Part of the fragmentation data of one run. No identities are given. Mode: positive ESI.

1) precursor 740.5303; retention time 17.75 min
55.0531|10
57.0672|6
71.0866|5
81.0695|6
83.0839|6
86.0943|8
91.0497|5
93.0706|5
121.0966|5
146.9822|6
313.2749|51
451.2524|7
557.4639|5
599.5050|100
600.5083|20
668.8585|6
681.4864|7
682.4930|6
723.4589|4

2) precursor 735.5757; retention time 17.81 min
184.0739|100
185.0776|25
735.5731|10

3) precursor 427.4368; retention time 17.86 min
60.0821|5
301.2955|2
339.3476|20
340.1947|1
340.3405|1
353.3306|1
394.8641|1
395.4091|7
395.7552|3
412.2611|5
412.3125|3
412.3378|1
418.0928|3
427.4354|100

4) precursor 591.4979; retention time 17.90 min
57.0688|3
60.0784|2
86.0942|3
104.1042|3
118.9958|2
119.0846|2
156.9442|1
193.0149|3
219.9266|2
278.9950|3
307.0268|3
308.0267|1
313.3204|3
314.2843|1
321.1600|1
322.0225|1
333.1690|2
335.2507|3
335.3001|5
336.3105|3
353.2598|2
384.7769|3
398.6718|3
401.3879|3
476.3109|2
478.3182|4
489.2316|2
501.2892|1
533.1905|2
546.2530|1
549.4826|2
552.7137|3
559.3444|2
560.2266|2
576.5009|1
591.4980|100

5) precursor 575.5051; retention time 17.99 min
239.2390|2
319.1917|1
335.3018|3
498.9766|1
511.1396|1
536.9146|2
542.9286|2
543.9323|1
544.1266|2
544.2609|2
559.6714|2
575.5049|100

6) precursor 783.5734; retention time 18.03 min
86.0959|6
146.9819|14
184.0740|100
185.0771|13
535.8138|6
600.4988|7
724.4894|9
783.5705|28

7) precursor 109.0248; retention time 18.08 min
68.9829|5
76.9272|28
79.0119|37
92.9826|10
95.0063|4
107.0079|14
109.0241|100

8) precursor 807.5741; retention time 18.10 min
71.0846|8
102.1412|8
184.0743|100
185.0767|17
478.3301|4
495.1740|4
624.4968|8
776.5289|5
776.9591|8
784.9861|4
807.5737|15

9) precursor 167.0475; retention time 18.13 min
58.9425|8
74.9280|5
84.9629|7
88.9551|16
100.9980|4
134.8762|12
134.9588|100
135.0263|19
148.9396|10
149.0097|7
164.8964|7
167.0463|72

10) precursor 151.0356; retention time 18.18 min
86.9571|5
106.9820|6
107.9208|6
118.9876|24
120.9862|2
121.0119|4
131.9983|4
132.9783|4
133.0257|52
133.9101|11
151.0356|100

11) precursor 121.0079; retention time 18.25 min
55.9362|6
56.9416|19
58.9506|4
59.0079|23
62.9823|10
75.0016|19
78.9859|5
84.9599|9
86.9518|11
88.9535|100
89.0187|39
90.9939|15
92.9004|12
93.9712|7
98.0478|6
103.0346|15
105.0702|4

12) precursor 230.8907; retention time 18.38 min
84.9603|100
108.0783|5
128.0052|6
128.8904|5
150.9625|6
153.0021|7
154.9496|18
155.8937|5
156.8896|27
162.9720|6
166.9382|6
166.9566|8
172.9985|11
180.9759|12
194.9110|15
194.9943|4
198.9429|18
199.0258|7

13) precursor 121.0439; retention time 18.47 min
56.9420|6
86.9549|8
88.9530|100
88.9661|49
91.0350|4
92.9829|6
93.0115|19
111.9829|19
121.0446|39

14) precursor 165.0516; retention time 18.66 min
56.9422|50
59.0087|10
73.0028|4
74.9463|4
84.9602|30
86.9538|59
86.9939|8
87.0176|6
87.9588|5
88.9133|13
88.9681|54
100.9327|100
102.9396|7
102.9694|9
103.0140|57
103.9367|10
104.9948|7
105.0721|6
108.0818|9
109.9301|6
117.0140|7
117.0302|52
118.9400|8
119.0119|12
129.9393|9
131.9922|9
132.9039|43
132.9353|9
133.0265|30
135.0353|11
144.9261|7
146.9358|7
146.9594|13
147.0020|8
147.0398|18

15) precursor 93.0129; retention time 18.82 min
60.9488|2
62.9892|3
64.9770|3
68.9818|5
74.9334|3
75.0022|18
84.9608|5
90.9974|12
93.0130|100

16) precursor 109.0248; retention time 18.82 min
76.9244|5
76.9962|4
79.0129|45
80.9187|10
80.9437|3
84.9598|7
90.9817|12
92.9589|5
92.9818|2
109.0238|100

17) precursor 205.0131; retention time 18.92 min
136.9265|4
154.9786|11
170.9399|5
172.9405|11
172.9862|59
187.0007|89
190.9944|7
205.0118|100

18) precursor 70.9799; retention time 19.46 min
56.5077|24
56.9628|7
62.8932|5
70.9804|100

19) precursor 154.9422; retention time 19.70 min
84.9584|14
88.9540|6
90.9518|6
105.9791|7
122.9297|16
123.0028|87
134.9866|7
136.9315|100
136.9847|47
137.0203|32
137.1177|4

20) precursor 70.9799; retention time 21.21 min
53.2358|5
59.9784|1
68.0266|2
70.9806|100

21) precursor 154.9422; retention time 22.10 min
84.9607|12
106.9561|9
108.9880|5
122.9277|7
123.0043|100
126.9980|4
135.9400|8
136.9305|43
136.9544|6
136.9812|14
137.0211|16
145.9062|5
145.9516|4
154.9424|8

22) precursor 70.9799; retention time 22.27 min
70.9807|17
71.0490|100
71.0895|1

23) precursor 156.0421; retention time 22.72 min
62.9810|33
70.0964|15
78.9835|13
79.9634|49
96.9372|20
112.0528|79
112.0747|6
119.9226|37
120.9541|67
138.9648|100
138.9870|12
139.0121|5
140.9464|38
146.9147|57
156.0421|70

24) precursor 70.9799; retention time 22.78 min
55.0001|30
70.9805|100

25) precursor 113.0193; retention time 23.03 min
57.0710|12
68.9816|15
69.0187|15
76.9828|17
84.9597|100
87.9363|19
95.0094|88
113.0199|92

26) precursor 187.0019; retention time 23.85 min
62.9817|20
68.9640|43
88.9518|18
93.9496|21
106.9562|33
108.9775|100
114.0314|8
118.9602|8
122.9477|24
124.9673|13
125.1653|7
136.9317|100
136.9623|8
138.9808|56
140.9162|6
140.9275|6
140.9540|40
140.9841|12
154.9775|64
155.0432|4
160.9231|20
168.8791|31
168.9275|33
168.9492|79
168.9911|10

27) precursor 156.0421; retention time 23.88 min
56.9627|22
58.9989|34
78.9824|28
80.9619|18
84.9598|90
112.0533|60
114.0230|46
116.9335|32
119.9531|17
120.9522|97
126.0558|11
138.9642|100
138.9993|7
139.0246|5
156.0397|40

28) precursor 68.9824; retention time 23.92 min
68.1316|100
68.1749|4
69.0442|22

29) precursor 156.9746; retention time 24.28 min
68.0632|2
98.9850|4
99.0420|12
108.0099|3
119.0185|4
121.0029|5
124.9267|9
125.0047|4
128.9962|13
131.9307|12
138.9008|6
138.9608|49
139.0136|23
156.9742|100

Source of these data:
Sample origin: Mus musculus
Instrument: 6545 Q-TOF LC/MS
Extract: chloroform-methanol-water (1:3:1)
Treatment: ARDS, sham treatment
Health: ARDS
Latitude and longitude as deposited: 40.00 N, 83.02 W
Material: bronchoalveolar lavage fluid
Data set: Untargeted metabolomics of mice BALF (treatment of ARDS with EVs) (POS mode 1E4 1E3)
